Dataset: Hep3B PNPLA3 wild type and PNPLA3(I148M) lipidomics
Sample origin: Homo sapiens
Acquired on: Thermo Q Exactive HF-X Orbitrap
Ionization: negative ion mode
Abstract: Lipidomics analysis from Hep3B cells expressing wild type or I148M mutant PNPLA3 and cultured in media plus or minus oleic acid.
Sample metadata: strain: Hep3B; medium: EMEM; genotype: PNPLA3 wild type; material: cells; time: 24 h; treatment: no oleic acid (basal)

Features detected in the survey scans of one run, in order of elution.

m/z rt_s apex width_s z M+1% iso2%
786.531 569 1.1e5 15 - - -
630.450 569 4.8e4 5 - - -
791.613 569 4.6e4 23 - - -
975.521 570 9.9e4 5 1 51 -
799.578 570 4.1e4 5 - - -
742.549 571 1.9e5 10 1 46 -
866.517 571 1.9e5 10 1 54 -
924.576 571 1.2e5 10 - - -
878.472 571 7.5e4 23 - - -
934.504 571 7.2e4 14 - - -
908.486 571 5.1e4 5 - - -
728.449 571 4.9e4 5 - - -
752.526 572 6.5e4 15 - - -
1478.039 572 5.4e4 4 - - -
972.474 572 5.0e4 6 - - -
733.549 573 1.1e5 8 - - -
904.487 573 6.4e4 9 - - -
739.513 573 5.7e4 7 - - -
668.143 573 5.7e4 8 - - -
782.535 573 4.0e4 17 - - -
680.466 573 2.5e5 7 1 46 -
667.141 573 5.7e4 8 - - -
369.337 573 4.8e4 14 - - -
757.487 573 4.6e4 7 - - -
652.456 574 1.2e5 12 - - -
844.523 574 6.9e4 12 - - -
964.454 574 5.9e4 9 - - -
608.451 574 5.1e4 5 - - -
302.831 574 5.0e4 30 - - -
721.551 575 2.8e5 11 1 47 19
715.512 575 1.1e5 22 - - -
875.489 575 9.8e4 6 - - -
313.239 575 4.9e4 22 - - -
891.455 576 6.1e4 4 - - -
1363.033 576 4.4e4 4 - - -
804.531 577 1.4e5 7 1 60 -
874.483 577 9.4e4 9 - - -
344.979 577 8.3e4 46 - - -
1085.128 577 6.7e4 9 1 92 86
1537.028 577 5.3e4 4 - - -
